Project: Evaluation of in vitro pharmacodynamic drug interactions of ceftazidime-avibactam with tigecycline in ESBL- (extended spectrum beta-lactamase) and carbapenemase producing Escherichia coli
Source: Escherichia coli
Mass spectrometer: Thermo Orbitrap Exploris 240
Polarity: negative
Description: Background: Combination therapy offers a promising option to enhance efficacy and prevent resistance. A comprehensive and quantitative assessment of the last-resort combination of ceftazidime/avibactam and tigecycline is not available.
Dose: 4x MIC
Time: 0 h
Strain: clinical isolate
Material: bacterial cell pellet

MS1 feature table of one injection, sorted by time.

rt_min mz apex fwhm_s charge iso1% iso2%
4.28 61.0182 2.2e6 10 - - -
4.28 156.9911 3.2e5 11 - - -
4.28 136.8634 1.5e5 5 - - -
4.31 106.0412 1.4e6 3 - - -
4.31 65.0146 7.6e5 3 1 4 -
4.31 107.0365 1.1e5 3 - - -
4.31 92.0255 1.0e5 3 - - -
4.31 132.0569 7.8e4 3 - - -
4.31 130.0412 7.6e4 3 - - -
4.33 179.0383 1.1e5 8 1 10 -
4.34 136.8633 1.6e5 4 - - -
4.34 133.9919 1.3e5 79 - - -
4.37 65.0146 3.1e5 16 - - -
4.38 171.0679 1.0e5 2 - - -
4.39 330.0695 2.5e5 11 - - -
4.39 303.0504 1.3e5 12 - - -
4.39 349.0771 9.3e4 14 - - -
4.40 61.0181 2.1e6 4 - - -
4.42 136.8634 1.7e5 4 - - -
4.43 179.0383 1.2e5 3 - - -
4.45 61.0182 2.2e6 4 - - -
4.47 253.2175 1.7e6 13 - - -
4.48 170.8335 2.6e5 26 - - -
4.49 164.0720 3.8e5 6 - - -
4.50 141.0171 1.1e6 13 - - -
4.52 106.0412 5.4e5 3 - - -
4.52 261.1246 3.4e5 15 1 16 -
4.53 241.1196 1.4e5 16 1 17 -
4.54 170.8335 3.7e5 4 - - -
4.55 130.0875 4.7e5 24 - - -
4.56 61.0181 2.2e6 8 - - -
4.59 136.8634 1.8e5 11 - - -
4.60 259.0760 2.0e5 15 - - -
4.61 164.0719 3.8e5 8 - - -
4.65 65.0146 2.5e5 3 - - -
4.66 137.1047 2.0e6 23 - - -
4.67 172.8304 3.1e5 2 - - -
4.68 146.9661 7.3e5 15 - - -
4.68 179.0383 1.0e5 8 - - -
4.68 174.8273 7.5e4 14 - - -
4.69 174.8293 1.4e5 16 - - -
4.70 180.9238 1.9e5 50 - - -
4.72 170.8335 7.3e5 14 - - -
4.72 168.8365 4.8e5 15 - - -
4.72 172.8304 3.5e5 8 1 11 -
4.72 223.7986 1.2e5 20 - - -
4.73 197.8524 2.2e5 13 - - -
4.74 221.8008 1.1e5 20 - - -
4.77 132.8680 8.2e5 52 - - -
4.77 136.8634 2.1e5 7 - - -
4.77 195.8554 1.8e5 13 - - -
4.78 115.0402 1.9e5 14 - - -
4.79 153.0655 3.0e5 5 - - -
4.80 169.0888 4.4e5 6 - - -
4.80 136.8634 2.2e5 5 - - -
4.82 141.0171 1.2e6 19 - - -
4.82 164.0720 1.2e6 5 - - -
4.82 73.0296 8.9e5 11 - - -
4.82 170.0869 9.2e4 4 - - -
4.84 170.0952 2.2e5 4 - - -
4.85 65.0146 2.9e5 24 - - -
4.85 106.0412 2.0e5 2 - - -
4.86 141.0171 1.3e6 3 - - -
4.86 130.0875 5.8e5 16 - - -
4.86 268.1781 7.6e4 10 - - -
4.87 146.9662 1.5e6 11 - - -
4.87 170.1221 1.1e5 6 - - -
4.87 133.0158 9.3e4 9 - - -
4.88 123.9022 2.2e5 55 - - -
4.88 235.0199 9.0e4 9 - - -
4.88 103.0402 8.0e4 27 - - -
4.89 130.0875 7.1e5 7 - - -
4.89 359.0977 1.4e5 9 1 16 -
4.89 321.1415 9.7e4 8 - - -
4.90 343.1237 2.0e5 9 - - -
4.90 170.0866 2.0e5 10 - - -
4.90 241.1196 7.4e4 10 - - -
4.92 222.0444 9.3e4 12 - - -
4.93 146.9661 1.9e6 4 - - -
4.93 171.0891 1.7e5 12 - - -
4.94 181.0482 1.1e5 9 - - -
4.94 125.9006 9.9e4 13 - - -
4.94 423.1821 9.5e4 9 - - -
4.94 72.0091 8.2e4 5 - - -
4.95 169.0887 1.8e6 12 - - -
4.95 379.1475 3.0e5 11 - - -
4.95 268.0691 2.7e5 15 1 8 -
4.95 376.1536 2.0e5 10 1 9 -
4.95 357.1533 9.6e4 10 - - -
4.95 346.0544 7.6e4 13 - - -
4.96 171.0953 1.5e6 12 1 2 -
4.96 136.8634 2.3e5 44 - - -
4.96 328.0814 9.7e4 15 - - -
4.97 253.2175 2.1e6 116 - - -
4.97 153.0655 1.5e6 12 - - -
4.97 363.1735 4.8e5 11 1 7 -
4.97 134.8651 4.7e5 128 - - -
4.97 312.1038 1.4e5 16 - - -
4.97 228.0507 1.1e5 17 - - -
4.97 271.0436 1.0e5 15 - - -
4.98 355.1882 1.1e5 39 1 30 -
4.98 302.1625 7.5e4 12 - - -
4.98 308.1270 7.3e4 12 - - -
4.99 170.0950 6.3e5 2 - - -
4.99 252.0951 5.4e5 16 - - -
4.99 168.8365 4.7e5 5 - - -
4.99 170.0976 3.0e5 2 - - -
4.99 170.1226 2.1e5 7 - - -
4.99 170.0995 1.2e5 6 - - -
4.99 344.0576 1.2e5 12 - - -
4.99 72.0092 9.0e4 4 - - -
5.00 227.1040 6.4e5 9 1 11 -
5.00 255.0696 3.4e5 15 - - -
5.00 305.9560 3.1e5 11 1 11 57
5.00 170.0625 1.7e5 2 - - -
5.01 61.0182 2.2e6 2 - - -
5.01 303.9590 2.8e5 9 - - -
5.01 290.0996 2.0e5 8 1 12 -
5.01 626.5477 9.5e4 32 1 39 -
5.03 132.8681 8.8e5 10 - - -
5.05 130.0875 1.5e6 7 - - -
5.05 151.0264 7.6e4 3 - - -
5.06 141.0171 1.3e6 15 - - -
5.06 132.8681 6.2e5 2 - - -
5.10 106.0412 1.4e5 2 - - -
5.11 330.1861 1.2e5 13 - - -
5.12 136.1014 3.9e5 7 - - -
5.14 243.0625 4.1e5 10 1 12 -
5.15 61.0181 2.1e6 4 - - -
5.16 164.0720 6.9e5 9 - - -
5.16 306.0582 8.1e4 11 - - -
5.18 132.8680 6.3e5 4 - - -
5.18 65.0146 1.6e5 3 - - -
5.18 225.7961 9.7e4 24 - - -
5.18 138.9878 8.0e4 28 - - -
5.19 212.0907 1.8e5 14 - - -
5.19 137.1010 1.4e5 6 - - -
5.20 137.0826 1.1e5 8 - - -
5.21 223.7986 2.0e5 24 - - -
5.21 343.1662 1.8e5 13 - - -
5.21 221.8008 1.6e5 26 - - -
5.21 233.0927 7.6e4 13 - - -
5.22 168.8365 1.0e6 14 - - -
5.22 290.1814 1.3e5 11 - - -
5.22 270.9716 9.1e4 16 - - -
5.22 306.1553 7.7e4 11 - - -
5.23 146.9662 1.9e6 19 - - -
5.23 132.8681 6.5e5 3 - - -
5.23 279.1164 2.3e5 14 1 13 14
5.23 295.0939 1.5e5 13 - - -
5.23 272.9686 1.3e5 14 - - -
5.24 136.1014 9.0e5 8 - - -
5.24 219.1078 6.3e5 14 1 4 -
5.24 297.1985 2.7e5 9 - - -
5.24 357.2076 1.1e5 10 1 17 -
5.25 235.0818 2.8e5 14 - - -
5.25 313.1725 1.6e5 11 - - -
5.25 179.0384 1.2e5 61 - - -
5.27 132.8681 6.5e5 8 - - -
5.29 65.0146 2.0e5 70 - - -
5.29 164.0581 1.3e5 11 - - -
5.32 136.1014 5.4e5 5 - - -
5.35 172.8322 2.5e5 6 - - -
5.36 141.0171 1.4e6 11 - - -
5.40 176.8263 1.6e5 12 - - -
5.41 168.8365 1.5e6 14 - - -
5.41 132.8681 5.9e5 5 - - -
5.41 156.9911 4.6e5 41 - - -
5.41 174.8291 4.0e5 21 - - -
5.41 174.8274 2.0e5 16 - - -
5.44 180.9238 1.5e5 16 - - -
5.46 61.0182 2.1e6 3 - - -
5.46 242.0785 1.1e5 9 - - -
5.47 195.8554 1.5e6 28 - - -
5.47 198.8535 1.1e5 28 - - -
5.47 244.8974 8.4e4 20 - - -
5.48 141.0171 1.4e6 10 - - -
5.48 222.8744 1.0e5 26 - - -
5.49 337.0894 1.5e6 9 1 11 2
5.50 274.0935 1.6e6 9 1 11 1
5.50 146.9661 1.6e6 7 - - -
5.51 130.0875 1.1e6 6 - - -
5.51 132.8680 5.7e5 4 - - -
5.52 227.1404 3.7e5 20 1 15 -
5.52 224.8714 9.7e4 25 - - -
5.55 295.2644 8.5e4 170 - - -
5.58 132.8681 5.6e5 8 - - -
5.59 210.9501 8.0e4 12 - - -
5.63 146.9661 1.8e6 8 - - -
5.63 209.9493 6.2e5 36 - - -
5.63 211.9468 9.0e4 34 - - -
5.64 168.8365 1.4e6 7 - - -
5.64 136.1014 6.7e5 5 - - -
5.64 136.8634 1.6e5 10 - - -
5.64 137.1005 9.7e4 8 - - -
5.65 137.1082 1.2e5 9 - - -
5.66 155.0101 2.8e5 9 1 5 -
5.66 357.2075 1.0e5 9 - - -
5.67 136.1014 7.0e5 2 - - -
5.67 272.9686 1.8e5 13 1 9 46
